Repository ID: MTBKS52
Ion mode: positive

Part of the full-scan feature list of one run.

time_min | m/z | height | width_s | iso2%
0.07 | 158.003 | 2.1e1 | 4 | -
0.08 | 142.964 | 1.7e1 | 5 | -
0.14 | 158.960 | 6.3e1 | 5 | -
0.15 | 158.001 | 1.7e1 | 8 | -
0.15 | 139.961 | 1.5e1 | 7 | -
0.17 | 182.970 | 1.5e1 | 6 | -
0.19 | 186.956 | 2.4e1 | 4 | -
0.23 | 130.968 | 3.9e1 | 6 | -
0.25 | 128.951 | 4.2e1 | 27 | -
0.25 | 118.941 | 1.4e1 | 19 | -
0.25 | 102.015 | 1.3e1 | 6 | -
0.32 | 145.931 | 3.0e1 | 8 | -
0.33 | 143.957 | 2.4e1 | 4 | -
0.36 | 186.958 | 2.1e1 | 8 | -
0.41 | 135.948 | 1.6e1 | 5 | -
0.44 | 117.939 | 1.8e1 | 5 | -
0.46 | 114.975 | 1.4e1 | 3 | -
0.52 | 186.951 | 1.4e1 | 4 | -
0.54 | 145.927 | 1.8e1 | 5 | -
0.55 | 139.960 | 1.5e1 | 8 | -
0.57 | 158.003 | 1.8e1 | 9 | -
0.58 | 143.959 | 2.4e1 | 10 | -
0.59 | 130.966 | 3.7e1 | 22 | -
0.59 | 186.957 | 2.6e1 | 8 | -
0.63 | 142.961 | 1.6e1 | 11 | -
0.67 | 117.936 | 2.6e1 | 12 | -
0.68 | 146.165 | 4.3e1 | 4 | -
0.70 | 613.872 | 7.7e1 | 3 | -
0.70 | 614.872 | 6.7e1 | 4 | -
0.70 | 496.901 | 6.4e1 | 3 | -
0.70 | 100.026 | 5.5e1 | 4 | -
0.70 | 868.833 | 3.9e1 | 3 | -
0.70 | 840.828 | 3.6e1 | 3 | -
0.70 | 132.998 | 3.6e1 | 4 | -
0.70 | 871.802 | 3.3e1 | 3 | -
0.71 | 296.945 | 6.8e1 | 4 | -
0.71 | 610.879 | 6.6e1 | 2 | -
0.71 | 452.899 | 6.5e1 | 3 | -
0.71 | 243.019 | 5.9e1 | 4 | -
0.71 | 110.263 | 5.6e1 | 3 | -
0.71 | 244.872 | 4.4e1 | 4 | -
0.71 | 499.900 | 4.1e1 | 4 | -
0.71 | 752.842 | 4.1e1 | 3 | -
0.71 | 123.043 | 3.7e1 | 4 | -
0.71 | 787.809 | 3.4e1 | 3 | -
0.71 | 538.885 | 2.6e1 | 3 | -
0.71 | 902.766 | 2.0e1 | 3 | -
0.71 | 328.895 | 1.9e1 | 4 | -
0.71 | 885.298 | 1.6e1 | 3 | -
0.71 | 928.793 | 1.6e1 | 2 | -
0.72 | 555.858 | 7.4e1 | 3 | -
0.72 | 528.885 | 6.1e1 | 3 | -
0.72 | 215.913 | 5.4e1 | 4 | -
0.72 | 256.939 | 4.8e1 | 3 | -
0.72 | 786.800 | 3.9e1 | 4 | -
0.72 | 583.881 | 3.9e1 | 3 | -
0.72 | 483.856 | 3.8e1 | 3 | -
0.72 | 682.819 | 3.5e1 | 3 | -
0.72 | 116.988 | 3.5e1 | 4 | -
0.72 | 681.816 | 3.2e1 | 4 | -
0.72 | 110.309 | 2.7e1 | 3 | -
0.72 | 678.828 | 2.7e1 | 3 | -
0.72 | 186.961 | 2.3e1 | 3 | -
0.72 | 654.839 | 2.2e1 | 4 | -
0.72 | 540.875 | 1.9e1 | 3 | -
0.72 | 637.815 | 1.8e1 | 3 | -
0.72 | 105.966 | 1.5e1 | 4 | -
0.73 | 556.859 | 6.7e1 | 3 | -
0.73 | 141.961 | 5.3e1 | 4 | -
0.73 | 105.005 | 3.6e1 | 4 | -
0.73 | 117.947 | 3.2e1 | 4 | -
0.73 | 470.918 | 2.8e1 | 3 | -
0.74 | 327.895 | 4.5e1 | 3 | -
0.74 | 115.990 | 3.6e1 | 4 | -
0.80 | 207.894 | 7.6e1 | 3 | -
0.83 | 187.030 | 4.8e1 | 3 | -
0.83 | 167.023 | 4.2e1 | 2 | -
0.85 | 348.776 | 7.4e1 | 4 | -
0.85 | 305.137 | 6.3e1 | 2 | -
0.85 | 120.067 | 5.2e1 | 7 | -
0.85 | 133.061 | 4.4e1 | 3 | -
0.85 | 149.066 | 6.9e1 | 3 | -
0.85 | 134.048 | 6.8e1 | 7 | -
0.85 | 131.052 | 4.5e1 | 4 | -
0.85 | 221.028 | 4.2e1 | 2 | -
0.85 | 176.888 | 2.7e1 | 5 | -
0.86 | 177.064 | 7.1e1 | 4 | -
0.86 | 388.904 | 3.9e1 | 3 | -
0.86 | 217.018 | 3.3e1 | 4 | -
0.88 | 203.053 | 7.6e1 | 4 | -
0.89 | 116.041 | 4.1e1 | 2 | -
0.92 | 525.146 | 7.7e1 | 3 | -
0.92 | 527.153 | 6.7e1 | 3 | -
0.92 | 504.207 | 6.1e1 | 2 | -
0.92 | 204.087 | 4.9e1 | 3 | -
0.93 | 112.051 | 7.7e1 | 2 | -
0.93 | 322.084 | 6.8e1 | 3 | -
0.93 | 324.059 | 6.2e1 | 2 | -
0.93 | 337.084 | 5.2e1 | 2 | -
0.93 | 448.168 | 4.3e1 | 3 | -
0.94 | 152.060 | 7.3e1 | 3 | -
0.94 | 673.173 | 7.1e1 | 3 | -
0.94 | 264.021 | 6.8e1 | 7 | -
0.94 | 174.076 | 5.8e1 | 3 | -
0.94 | 184.075 | 4.2e1 | 3 | -
0.94 | 396.037 | 3.8e1 | 4 | -
0.95 | 1201.238 | 6.1e1 | 3 | -
0.95 | 1139.241 | 5.9e1 | 3 | -
0.96 | 265.018 | 5.3e1 | 5 | -
0.96 | 455.009 | 5.0e1 | 2 | -
0.96 | 860.107 | 3.6e1 | 4 | -
0.96 | 553.055 | 3.0e1 | 3 | -
0.96 | 386.030 | 3.1e1 | 3 | -
0.98 | 585.100 | 5.3e1 | 3 | -
0.98 | 113.024 | 2.3e1 | 3 | -
0.98 | 554.945 | 1.8e1 | 4 | -
0.99 | 169.012 | 7.6e1 | 4 | -
0.99 | 282.943 | 3.1e1 | 3 | -
0.99 | 773.941 | 2.7e1 | 3 | -
0.99 | 565.058 | 2.6e1 | 3 | -
0.99 | 143.038 | 2.6e1 | 5 | -
0.99 | 141.018 | 2.1e1 | 3 | -
0.99 | 175.116 | 1.9e1 | 7 | -
0.99 | 105.109 | 1.7e1 | 3 | -
1.00 | 174.890 | 3.5e1 | 6 | -
1.00 | 222.942 | 2.3e1 | 4 | -
1.00 | 143.035 | 2.3e1 | 4 | -
1.01 | 455.128 | 3.4e1 | 6 | -
1.01 | 897.063 | 2.1e1 | 4 | -
1.01 | 636.953 | 1.5e1 | 4 | -
1.01 | 455.111 | 4.0e1 | 4 | -
1.01 | 652.939 | 2.4e1 | 6 | -
1.01 | 843.148 | 1.8e1 | 6 | -
1.01 | 796.937 | 1.6e1 | 4 | -
1.02 | 123.047 | 3.1e1 | 13 | -
1.02 | 519.004 | 2.2e1 | 7 | -
1.02 | 690.886 | 1.8e1 | 4 | -
1.04 | 723.190 | 2.8e1 | 3 | -
1.04 | 463.061 | 2.5e1 | 6 | -
1.04 | 457.006 | 1.7e1 | 5 | -
1.05 | 396.033 | 3.3e1 | 8 | -
1.05 | 455.018 | 3.0e1 | 3 | -
1.05 | 837.136 | 1.7e1 | 4 | -
1.07 | 275.994 | 3.4e1 | 6 | -
1.07 | 433.020 | 2.4e1 | 8 | -
1.07 | 247.045 | 5.3e1 | 4 | -
1.07 | 115.039 | 1.9e1 | 5 | -
1.08 | 127.041 | 2.9e1 | 5 | -
1.08 | 138.054 | 1.5e1 | 4 | -
1.08 | 489.184 | 1.5e1 | 4 | -
1.09 | 169.012 | 2.2e1 | 6 | -
1.11 | 280.956 | 1.6e1 | 5 | -
1.12 | 165.053 | 2.0e1 | 4 | -
1.12 | 210.941 | 2.0e1 | 5 | -
1.12 | 531.048 | 1.4e1 | 5 | -
1.14 | 322.972 | 2.1e1 | 6 | -
1.15 | 127.037 | 2.0e1 | 6 | -
1.15 | 321.969 | 1.9e1 | 4 | -
1.17 | 205.950 | 2.0e1 | 7 | -
1.18 | 230.993 | 3.3e1 | 9 | -
1.18 | 189.042 | 1.7e1 | 3 | -
1.21 | 383.075 | 5.9e1 | 5 | -
1.21 | 265.015 | 2.4e1 | 4 | -
1.21 | 141.962 | 1.9e1 | 4 | -
1.22 | 543.125 | 4.8e1 | 5 | -
1.22 | 277.025 | 3.5e1 | 6 | -
1.22 | 143.033 | 1.8e1 | 4 | -
1.22 | 495.006 | 1.8e1 | 10 | -
1.22 | 145.050 | 1.4e1 | 5 | -
1.23 | 325.040 | 5.9e1 | 5 | -
1.23 | 314.075 | 2.2e1 | 3 | -
1.24 | 277.112 | 2.8e1 | 3 | -
1.24 | 123.042 | 2.4e1 | 4 | -
1.25 | 147.075 | 3.8e1 | 4 | -
1.25 | 275.996 | 2.1e1 | 3 | -
1.26 | 141.959 | 3.4e1 | 11 | -
1.26 | 230.987 | 3.1e1 | 3 | -
1.27 | 157.015 | 2.9e1 | 5 | -
1.29 | 275.992 | 2.4e1 | 4 | -
1.29 | 242.992 | 1.9e1 | 4 | -
1.29 | 158.962 | 1.7e1 | 7 | -
1.29 | 335.068 | 1.4e1 | 6 | -
1.30 | 148.062 | 5.1e1 | 4 | -
1.31 | 152.055 | 7.1e1 | 5 | -
1.32 | 115.039 | 2.2e1 | 15 | -
1.32 | 101.021 | 1.7e1 | 2 | -
1.33 | 130.086 | 2.6e1 | 3 | -
1.33 | 273.980 | 1.6e1 | 3 | -
1.34 | 136.061 | 6.1e1 | 3 | -
1.34 | 124.041 | 5.1e1 | 2 | -
1.34 | 130.052 | 3.8e1 | 9 | -
1.36 | 123.044 | 3.8e1 | 4 | -
1.36 | 393.983 | 2.4e1 | 5 | -
1.36 | 215.014 | 2.1e1 | 8 | -
1.37 | 230.992 | 3.6e1 | 2 | -
1.39 | 141.957 | 2.6e1 | 5 | -
1.40 | 277.028 | 6.1e1 | 5 | -
1.41 | 420.963 | 1.5e1 | 5 | -
1.43 | 277.032 | 5.7e1 | 8 | -
1.43 | 147.072 | 1.7e1 | 3 | -
1.43 | 127.032 | 1.6e1 | 5 | -
1.44 | 104.054 | 3.7e1 | 5 | -
1.44 | 102.051 | 1.5e1 | 4 | -
1.44 | 191.019 | 1.5e1 | 3 | -
1.45 | 130.969 | 1.8e1 | 4 | -
1.47 | 141.960 | 3.2e1 | 7 | -
1.47 | 201.961 | 1.9e1 | 6 | -
1.47 | 118.087 | 1.6e1 | 4 | -
1.48 | 444.971 | 1.3e1 | 3 | -
1.50 | 450.977 | 7.2e1 | 3 | -
1.50 | 222.060 | 7.1e1 | 4 | -
1.50 | 461.972 | 5.7e1 | 3 | -
1.50 | 431.036 | 3.9e1 | 4 | -
1.50 | 187.025 | 3.8e1 | 3 | -
1.50 | 123.007 | 3.4e1 | 3 | -
1.51 | 148.062 | 4.2e1 | 13 | -
1.51 | 187.021 | 1.7e1 | 6 | -
1.51 | 128.950 | 1.5e1 | 3 | -
1.51 | 409.020 | 6.9e1 | 3 | -
1.51 | 189.123 | 3.2e1 | 5 | -
1.51 | 170.018 | 2.7e1 | 5 | -
1.51 | 261.058 | 2.1e1 | 5 | -
1.52 | 147.028 | 3.7e1 | 3 | -
1.52 | 431.948 | 1.7e1 | 3 | -
1.52 | 682.915 | 1.6e1 | 3 | -
1.53 | 157.014 | 7.5e1 | 5 | -
1.53 | 111.008 | 7.0e1 | 7 | -
1.53 | 187.109 | 2.8e1 | 4 | -
1.53 | 248.035 | 2.5e1 | 5 | -
1.53 | 287.972 | 2.3e1 | 5 | -
1.53 | 116.070 | 1.6e1 | 5 | -
1.54 | 394.991 | 4.7e1 | 4 | -
1.54 | 568.128 | 1.5e1 | 4 | -
1.55 | 337.593 | 5.6e1 | 4 | -
1.55 | 338.087 | 3.7e1 | 4 | -
1.56 | 338.093 | 4.2e1 | 4 | -
1.56 | 175.111 | 1.5e1 | 3 | -
1.56 | 115.037 | 1.5e1 | 3 | -
1.56 | 229.153 | 6.5e1 | 5 | -
1.56 | 130.047 | 5.0e1 | 13 | -
1.56 | 187.104 | 1.8e1 | 3 | -
1.57 | 148.058 | 2.7e1 | 6 | -
1.60 | 130.967 | 2.5e1 | 10 | -
1.61 | 256.130 | 3.0e1 | 7 | -
1.62 | 211.962 | 1.9e1 | 4 | -
1.63 | 141.957 | 4.4e1 | 5 | -
1.65 | 113.963 | 2.5e1 | 10 | -
1.69 | 143.957 | 1.4e1 | 3 | -
1.70 | 104.104 | 1.9e1 | 3 | -
1.71 | 158.961 | 3.5e1 | 21 | -
1.73 | 170.078 | 1.6e1 | 6 | -
1.74 | 104.108 | 2.6e1 | 4 | -
1.74 | 524.194 | 1.6e1 | 7 | -
1.75 | 128.952 | 2.2e1 | 15 | -
1.76 | 145.935 | 1.5e1 | 3 | -
1.78 | 141.961 | 5.6e1 | 13 | -
1.78 | 348.071 | 2.9e1 | 6 | -
1.79 | 348.064 | 2.5e1 | 4 | -
1.81 | 514.121 | 7.4e1 | 5 | -
1.81 | 121.065 | 3.8e1 | 4 | -
1.81 | 381.075 | 1.6e1 | 3 | -
1.82 | 696.087 | 5.3e1 | 5 | -
1.82 | 538.125 | 4.3e1 | 3 | -
1.82 | 313.568 | 2.5e1 | 3 | -
1.82 | 172.063 | 1.6e1 | 4 | -
1.83 | 130.050 | 7.7e1 | 3 | -
1.83 | 349.042 | 1.9e1 | 4 | -
1.83 | 337.090 | 1.8e1 | 3 | -
1.83 | 816.270 | 3.7e1 | 2 | -
1.83 | 169.014 | 2.0e1 | 3 | -
1.83 | 219.131 | 1.8e1 | 2 | -
1.83 | 130.970 | 1.8e1 | 6 | -
1.85 | 230.164 | 1.4e1 | 3 | -
1.86 | 205.117 | 2.7e1 | 5 | -
1.88 | 275.015 | 2.4e1 | 6 | -
1.88 | 524.194 | 2.2e1 | 5 | -
1.89 | 166.061 | 7.0e1 | 9 | -
1.89 | 241.153 | 6.6e1 | 4 | -
1.89 | 119.052 | 5.8e1 | 5 | -
1.89 | 217.953 | 2.6e1 | 3 | -
1.89 | 524.211 | 2.3e1 | 3 | -
1.89 | 275.559 | 2.2e1 | 4 | -
1.89 | 407.998 | 6.4e1 | 3 | -
1.89 | 355.072 | 6.2e1 | 3 | -
1.89 | 666.069 | 3.9e1 | 2 | -
1.89 | 298.569 | 3.0e1 | 3 | -
1.89 | 381.084 | 2.1e1 | 4 | -
1.90 | 152.057 | 7.0e1 | 4 | -
1.90 | 289.974 | 5.3e1 | 4 | -
1.91 | 189.955 | 3.4e1 | 4 | -
1.91 | 322.082 | 2.8e1 | 3 | -
1.91 | 213.980 | 2.0e1 | 5 | -
1.94 | 169.012 | 3.3e1 | 3 | -
1.94 | 233.151 | 2.9e1 | 4 | -
1.96 | 260.164 | 5.2e1 | 6 | -
1.98 | 270.106 | 6.9e1 | 4 | -
1.99 | 121.066 | 2.0e1 | 3 | -
2.00 | 247.128 | 4.7e1 | 4 | -
2.00 | 141.962 | 3.6e1 | 4 | -
2.00 | 237.096 | 1.6e1 | 3 | -
2.00 | 128.950 | 1.9e1 | 5 | -
2.01 | 233.146 | 5.2e1 | 4 | -
2.01 | 311.131 | 2.9e1 | 3 | -
2.03 | 780.306 | 5.5e1 | 3 | -
2.04 | 116.070 | 3.9e1 | 4 | -
2.05 | 133.103 | 7.2e1 | 6 | -
2.05 | 447.191 | 1.5e1 | 3 | -
2.05 | 193.131 | 1.4e1 | 6 | -
2.06 | 285.105 | 1.9e1 | 4 | -
2.07 | 128.955 | 2.5e1 | 6 | -
2.07 | 186.957 | 1.7e1 | 6 | -
2.09 | 116.073 | 1.6e1 | 3 | -
2.10 | 241.156 | 3.1e1 | 6 | -
2.10 | 171.113 | 1.9e1 | 3 | -
2.10 | 290.166 | 1.3e1 | 4 | -
2.11 | 261.145 | 6.3e1 | 2 | -
2.11 | 141.959 | 5.6e1 | 24 | -
2.11 | 326.175 | 1.8e1 | 3 | -
2.12 | 184.058 | 3.9e1 | 3 | -
2.12 | 171.025 | 2.9e1 | 5 | -
2.13 | 335.154 | 1.4e1 | 4 | -
2.13 | 153.022 | 1.3e1 | 6 | -
2.13 | 111.024 | 1.3e1 | 6 | -
2.14 | 251.101 | 1.7e1 | 4 | -
2.16 | 384.009 | 1.4e1 | 5 | -
2.16 | 203.137 | 4.7e1 | 3 | -
2.16 | 478.102 | 3.8e1 | 4 | -
2.18 | 123.043 | 1.6e1 | 3 | -
2.19 | 481.101 | 3.9e1 | 3 | -
2.19 | 145.049 | 1.7e1 | 4 | -
2.20 | 481.113 | 4.2e1 | 3 | -
2.20 | 186.961 | 1.9e1 | 11 | -
2.20 | 570.124 | 1.5e1 | 5 | -
2.22 | 157.999 | 1.8e1 | 4 | -
2.23 | 132.107 | 1.7e1 | 5 | -
2.23 | 111.977 | 1.4e1 | 4 | -
2.24 | 130.967 | 3.5e1 | 16 | -
2.27 | 203.137 | 7.0e1 | 4 | -
2.27 | 128.953 | 3.1e1 | 9 | -
2.27 | 335.133 | 3.1e1 | 3 | -
2.27 | 158.004 | 2.2e1 | 6 | -
2.28 | 209.046 | 2.6e1 | 4 | -
2.31 | 141.054 | 1.8e1 | 4 | -
2.32 | 356.012 | 2.5e1 | 5 | -
2.33 | 189.124 | 5.8e1 | 2 | -
2.33 | 310.157 | 1.9e1 | 4 | -
2.34 | 283.131 | 5.3e1 | 3 | -
2.34 | 111.023 | 1.5e1 | 5 | -
2.38 | 317.177 | 2.0e1 | 4 | -
2.38 | 359.232 | 1.4e1 | 4 | -
2.39 | 215.138 | 3.4e1 | 4 | -
2.39 | 376.175 | 2.0e1 | 4 | -
2.41 | 459.207 | 1.7e1 | 5 | -
2.42 | 179.050 | 5.8e1 | 6 | -
2.42 | 321.094 | 4.1e1 | 4 | -
2.43 | 186.960 | 2.0e1 | 5 | -
2.44 | 158.001 | 1.7e1 | 6 | -
2.45 | 128.950 | 3.6e1 | 10 | -
2.45 | 281.111 | 2.0e1 | 4 | -
2.47 | 113.965 | 5.0e1 | 37 | -
2.49 | 199.149 | 1.5e1 | 2 | -
2.49 | 443.161 | 1.5e1 | 4 | -
2.50 | 116.070 | 3.6e1 | 4 | -
2.51 | 349.989 | 4.3e1 | 3 | -
2.52 | 279.102 | 5.4e1 | 3 | -
2.52 | 376.167 | 1.6e1 | 5 | -
2.53 | 189.955 | 1.8e1 | 4 | -
2.53 | 180.094 | 1.8e1 | 4 | -
2.55 | 149.057 | 5.3e1 | 3 | -
2.56 | 103.053 | 5.1e1 | 3 | -
2.56 | 338.102 | 4.4e1 | 6 | -
2.56 | 452.176 | 4.2e1 | 5 | -
2.57 | 215.142 | 1.7e1 | 4 | -
2.58 | 745.369 | 4.2e1 | 4 | -
2.58 | 188.038 | 2.4e1 | 3 | -
2.60 | 137.061 | 4.5e1 | 3 | -
2.60 | 348.171 | 2.1e1 | 3 | -
2.60 | 260.160 | 1.8e1 | 6 | -
2.60 | 434.159 | 7.1e1 | 6 | -
2.60 | 141.960 | 4.4e1 | 11 | -
2.61 | 745.359 | 3.3e1 | 7 | -
2.64 | 169.047 | 1.5e1 | 5 | -
2.66 | 369.993 | 7.4e1 | 3 | -
2.66 | 155.032 | 3.0e1 | 3 | -
2.66 | 185.120 | 1.5e1 | 8 | -
2.66 | 195.122 | 3.7e1 | 4 | -
2.66 | 137.022 | 2.8e1 | 3 | -
2.66 | 217.107 | 2.0e1 | 3 | -
2.67 | 113.964 | 4.5e1 | 19 | -
2.67 | 261.041 | 3.8e1 | 3 | -
2.67 | 139.034 | 1.6e1 | 4 | -
2.68 | 158.003 | 2.7e1 | 13 | -
2.68 | 171.063 | 2.6e1 | 3 | -
2.69 | 128.954 | 3.5e1 | 14 | -
2.71 | 202.107 | 4.9e1 | 4 | -
2.71 | 141.961 | 4.4e1 | 6 | -
2.71 | 422.160 | 3.6e1 | 4 | -
2.72 | 158.084 | 1.8e1 | 5 | -
2.73 | 173.129 | 5.3e1 | 4 | -
2.75 | 279.135 | 4.3e1 | 5 | -
